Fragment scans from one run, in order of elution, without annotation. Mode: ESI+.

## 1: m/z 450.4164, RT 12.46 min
mz,intensity
55.070,5
57.071,12
68.019,6
74.097,100
303.328,9

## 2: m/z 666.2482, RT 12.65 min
mz,intensity
57.071,7
59.050,23
74.097,100
122.925,6
171.014,12
205.776,7
303.321,14

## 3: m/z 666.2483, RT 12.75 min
mz,intensity
54.079,6
57.034,7
57.071,14
59.050,16
74.097,100
86.986,5
155.019,7
171.014,15
194.030,7
224.048,6
273.977,7

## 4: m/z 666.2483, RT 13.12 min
mz,intensity
57.071,13
59.050,11
59.987,5
74.097,100
171.015,24
218.053,6
222.922,5
233.104,6
538.522,7

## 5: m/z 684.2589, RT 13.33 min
mz,intensity
57.071,9
59.050,19
73.048,19
74.097,100
91.058,53
167.055,27
225.044,31
239.096,17
285.009,10
299.063,13
303.341,7
343.001,7
355.071,17
359.028,51

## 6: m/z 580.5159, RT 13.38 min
mz,intensity
57.071,11
74.097,100
224.080,11
349.327,6
405.778,5

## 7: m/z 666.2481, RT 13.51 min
mz,intensity
57.071,13
59.050,10
59.948,6
74.000,6
74.097,100
153.106,7
155.020,6
171.014,23
179.911,6
217.761,30
303.333,7

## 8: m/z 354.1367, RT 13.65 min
mz,intensity
57.071,8
71.086,10
72.938,8
90.948,10
95.016,7
156.995,45
172.990,9
175.006,93
191.000,6
198.022,12
218.995,100
237.006,34
242.011,15
331.120,8

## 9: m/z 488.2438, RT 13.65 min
mz,intensity
55.935,10
57.071,9
71.086,11
90.949,8
151.977,10
171.982,22
183.982,11
201.993,32
202.964,7
217.987,10
235.999,10
245.983,72
263.993,100
287.009,9

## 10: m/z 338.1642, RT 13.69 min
mz,intensity
56.966,4
57.071,9
71.086,5
97.102,5
141.023,7
159.034,14
177.044,5
185.013,37
203.023,100
221.033,57
303.334,5
315.147,32
327.348,4
333.159,17

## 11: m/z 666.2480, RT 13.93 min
mz,intensity
57.071,14
59.050,12
74.097,100
96.082,5
171.015,8
217.171,40
231.825,6
250.279,5
257.097,6
303.340,9
451.830,6
513.089,6

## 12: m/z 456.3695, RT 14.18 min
mz,intensity
66.012,5
74.097,5
153.003,7
155.020,19
158.069,6
171.014,100
197.066,30
224.087,5
348.738,6

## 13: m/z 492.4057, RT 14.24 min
mz,intensity
57.071,13
74.097,100
217.909,15
303.331,7

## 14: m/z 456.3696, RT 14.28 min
mz,intensity
69.928,6
109.121,6
153.004,10
155.020,25
171.014,100
179.057,8
197.067,27
303.342,12
305.153,7

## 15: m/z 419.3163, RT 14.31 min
mz,intensity
57.071,52
68.975,5
71.086,99
77.087,4
85.102,60
149.024,100
217.250,12
217.276,17
224.931,5
245.813,5
280.887,4

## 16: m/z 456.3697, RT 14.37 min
mz,intensity
112.007,6
153.004,14
155.019,22
171.014,100
197.066,30
345.240,7

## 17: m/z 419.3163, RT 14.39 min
mz,intensity
57.071,49
71.086,96
85.102,49
149.024,100
218.013,18
229.252,4
303.326,5
362.868,4
390.266,5

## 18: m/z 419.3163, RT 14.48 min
mz,intensity
57.071,46
71.086,91
85.102,42
149.024,100

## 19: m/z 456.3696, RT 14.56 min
mz,intensity
86.945,5
149.975,5
153.004,12
155.019,21
171.014,100
197.067,27
224.081,8
439.530,7

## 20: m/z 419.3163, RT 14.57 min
mz,intensity
57.071,30
71.086,65
85.102,32
149.024,100

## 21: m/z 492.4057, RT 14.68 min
mz,intensity
57.071,12
74.097,100
168.181,4
216.895,13
216.922,14
303.338,8
487.373,4

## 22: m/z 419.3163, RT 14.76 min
mz,intensity
57.071,32
71.086,51
85.102,31
149.024,100
151.859,4
156.170,4
255.271,4

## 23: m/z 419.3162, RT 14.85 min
mz,intensity
57.071,25
71.086,35
85.102,21
149.024,100
218.008,8
218.033,11

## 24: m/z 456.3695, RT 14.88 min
mz,intensity
153.004,12
155.019,18
171.014,100
197.067,29
224.088,10
391.303,6
446.041,6

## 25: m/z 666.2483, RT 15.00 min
mz,intensity
56.904,5
57.071,11
67.090,6
74.097,100
168.093,6
185.960,6
217.894,32
285.987,6
303.335,10
361.029,5
389.150,6
643.933,6

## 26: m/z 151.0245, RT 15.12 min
mz,intensity
82.015,23
100.025,58
105.004,28
109.065,47
118.035,28
122.104,23
128.019,100
146.030,42
151.025,45

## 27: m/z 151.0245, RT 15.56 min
mz,intensity
72.938,52
91.904,25
100.025,56
105.004,32
109.903,88
113.964,45
118.036,38
122.970,33
127.914,35
128.020,100
131.975,79
145.925,73
146.030,47
148.977,71

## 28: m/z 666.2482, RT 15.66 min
mz,intensity
57.071,12
74.097,100
74.891,4
276.197,5
278.800,4

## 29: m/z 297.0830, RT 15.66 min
mz,intensity
55.935,14
73.048,10
91.058,21
197.891,21
208.884,9
215.901,12
225.043,10
245.849,47
253.881,100
263.861,13
267.001,25
273.845,32
273.900,18
283.031,85

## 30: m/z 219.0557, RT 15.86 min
mz,intensity
57.071,29
72.938,8
89.964,15
129.995,10
162.993,40
172.993,100
181.004,31
186.022,77
194.943,11
195.944,18
196.009,82
203.144,26
204.033,39
208.883,9

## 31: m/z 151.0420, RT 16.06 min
mz,intensity
72.958,34
73.047,42
81.071,45
91.058,39
93.055,70
95.086,50
107.086,46
109.065,93
109.102,52
131.954,75
151.042,100

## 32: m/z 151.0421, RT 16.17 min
mz,intensity
81.071,46
93.056,34
95.086,60
105.070,33
109.065,100
123.081,56
131.954,64

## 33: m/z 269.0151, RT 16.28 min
mz,intensity
61.967,14
63.025,15
73.047,49
91.057,46
219.848,30
219.874,30
240.946,15
254.960,35
266.998,100

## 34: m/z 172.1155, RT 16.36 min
mz,intensity
73.048,24
89.072,2
91.058,39
114.074,2
172.116,100

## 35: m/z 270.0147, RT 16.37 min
mz,intensity
80.404,70
80.991,67
88.813,56
130.401,64
137.537,58
268.000,100

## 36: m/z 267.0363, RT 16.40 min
mz,intensity
73.048,62
91.058,100
129.985,5
147.186,5
211.028,5
225.044,7
227.026,6
229.001,40
240.948,6
247.014,7
250.967,6
252.983,25
265.021,14
267.036,18

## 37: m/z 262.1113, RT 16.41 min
mz,intensity
73.047,31
91.058,47
221.086,7
224.071,8
239.096,100

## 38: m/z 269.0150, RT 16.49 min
mz,intensity
50.995,22
63.077,20
73.047,72
91.058,100
126.150,23
183.979,21
230.998,45
254.961,54
258.093,24
266.997,92

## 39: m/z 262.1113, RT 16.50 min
mz,intensity
73.048,33
91.058,49
98.915,5
148.937,5
221.084,10
223.132,7
239.096,100

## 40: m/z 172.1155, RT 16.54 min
mz,intensity
73.048,19
89.072,3
91.058,39
114.073,2
172.116,100

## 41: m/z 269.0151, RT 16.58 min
mz,intensity
53.934,18
73.047,30
85.988,17
91.058,51
100.960,21
105.963,18
254.961,36
266.998,100

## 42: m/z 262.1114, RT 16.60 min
mz,intensity
73.048,27
91.058,48
220.161,10
221.086,9
239.095,100

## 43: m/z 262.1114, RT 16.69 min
mz,intensity
73.048,36
75.026,4
91.058,53
95.112,4
221.086,10
239.095,100

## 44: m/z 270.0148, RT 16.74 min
mz,intensity
109.068,74
140.149,84
224.067,100
260.937,74

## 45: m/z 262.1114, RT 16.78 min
mz,intensity
72.885,5
73.048,40
91.058,50
221.085,9
239.095,100
243.053,4

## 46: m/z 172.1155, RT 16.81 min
mz,intensity
73.048,21
91.058,35
172.116,100

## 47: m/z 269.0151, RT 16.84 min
mz,intensity
52.028,19
73.048,38
91.058,64
93.054,23
98.913,22
183.832,22
210.078,24
254.962,50
266.998,100

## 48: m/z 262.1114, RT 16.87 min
mz,intensity
73.048,36
91.058,51
221.085,4
239.096,100

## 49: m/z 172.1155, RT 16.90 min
mz,intensity
72.045,2
73.048,20
89.072,2
90.075,1
91.058,36
172.116,100

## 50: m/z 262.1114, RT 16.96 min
mz,intensity
73.048,31
91.058,52
221.085,12
239.095,100

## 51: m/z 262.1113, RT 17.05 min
mz,intensity
73.047,36
91.058,55
221.084,5
239.095,100

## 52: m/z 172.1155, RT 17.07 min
mz,intensity
72.045,3
73.048,19
89.072,2
90.075,2
91.058,36
172.116,100

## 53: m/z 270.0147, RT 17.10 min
mz,intensity
63.090,59
140.105,64
224.073,100
268.000,88

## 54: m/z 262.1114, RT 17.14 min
mz,intensity
73.048,32
91.058,47
221.085,4
239.096,100

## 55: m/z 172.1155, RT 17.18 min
mz,intensity
72.045,2
73.048,23
89.072,3
91.058,38
114.075,2
172.116,100

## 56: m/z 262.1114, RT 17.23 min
mz,intensity
73.048,38
91.058,61
221.085,8
239.096,100

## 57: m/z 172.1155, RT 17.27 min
mz,intensity
72.045,3
73.048,22
89.072,2
90.075,2
91.058,39
172.116,100

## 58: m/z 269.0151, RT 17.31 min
mz,intensity
73.047,33
78.991,24
91.058,44
106.941,23
167.879,25
224.081,35
228.936,25
229.000,35
253.955,33
254.963,32
266.999,100

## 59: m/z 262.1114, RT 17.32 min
mz,intensity
73.048,37
91.058,50
221.086,11
239.095,100

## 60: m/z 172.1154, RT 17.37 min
mz,intensity
72.045,2
73.048,22
89.071,3
91.058,38
172.116,100

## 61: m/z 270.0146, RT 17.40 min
mz,intensity
64.439,50
80.167,51
84.634,47
89.327,53
224.077,100
226.560,54

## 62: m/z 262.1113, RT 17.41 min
mz,intensity
58.940,4
73.048,28
75.027,5
91.058,62
116.054,4
157.998,4
221.086,8
239.095,100

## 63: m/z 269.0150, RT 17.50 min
mz,intensity
73.047,28
83.062,16
91.058,48
98.989,15
120.095,16
202.874,17
221.890,30
230.998,17
253.956,20
266.997,100

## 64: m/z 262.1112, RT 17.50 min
mz,intensity
60.982,4
73.048,43
91.058,61
221.085,11
224.063,5
239.095,100
239.121,7

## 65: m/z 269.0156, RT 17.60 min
mz,intensity
53.064,23
73.047,47
91.058,32
93.055,30
254.961,49
266.998,100

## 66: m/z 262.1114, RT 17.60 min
mz,intensity
73.047,26
91.058,42
221.085,10
239.095,100

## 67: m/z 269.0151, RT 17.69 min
mz,intensity
52.954,12
73.047,37
91.058,35
93.054,16
221.890,18
228.998,15
230.998,17
253.953,15
254.962,43
266.999,100

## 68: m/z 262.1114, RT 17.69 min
mz,intensity
73.047,36
91.058,58
221.084,8
239.068,4
239.095,100

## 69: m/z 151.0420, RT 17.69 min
mz,intensity
67.055,40
81.070,39
91.058,42
95.086,53
100.936,41
109.065,82
109.102,59
123.081,79
151.042,100

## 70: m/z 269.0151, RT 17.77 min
mz,intensity
73.048,64
84.959,28
89.905,26
91.058,65
93.055,30
254.961,40
266.998,100

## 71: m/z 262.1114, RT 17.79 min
mz,intensity
73.048,41
91.058,61
220.255,13
221.084,11
239.096,100

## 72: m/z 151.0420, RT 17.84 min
mz,intensity
73.048,58
93.055,65
95.086,88
109.065,90
109.102,52
113.986,45
123.080,71
151.041,100

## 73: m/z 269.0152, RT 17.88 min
mz,intensity
73.047,38
91.058,87
91.064,21
221.882,30
230.999,27
250.973,19
253.955,24
254.962,50
266.998,100

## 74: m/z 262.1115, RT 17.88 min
mz,intensity
73.048,30
91.058,50
221.085,11
224.053,5
224.075,5
239.096,100

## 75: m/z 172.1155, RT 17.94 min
mz,intensity
72.045,2
73.048,27
91.058,45
172.116,100

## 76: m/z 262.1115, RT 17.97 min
mz,intensity
73.048,27
91.058,53
220.173,5
221.085,6
239.096,100

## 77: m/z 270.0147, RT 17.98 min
mz,intensity
66.043,80
102.881,73
267.999,100

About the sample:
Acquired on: Q Exactive HF
Run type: standard
Title: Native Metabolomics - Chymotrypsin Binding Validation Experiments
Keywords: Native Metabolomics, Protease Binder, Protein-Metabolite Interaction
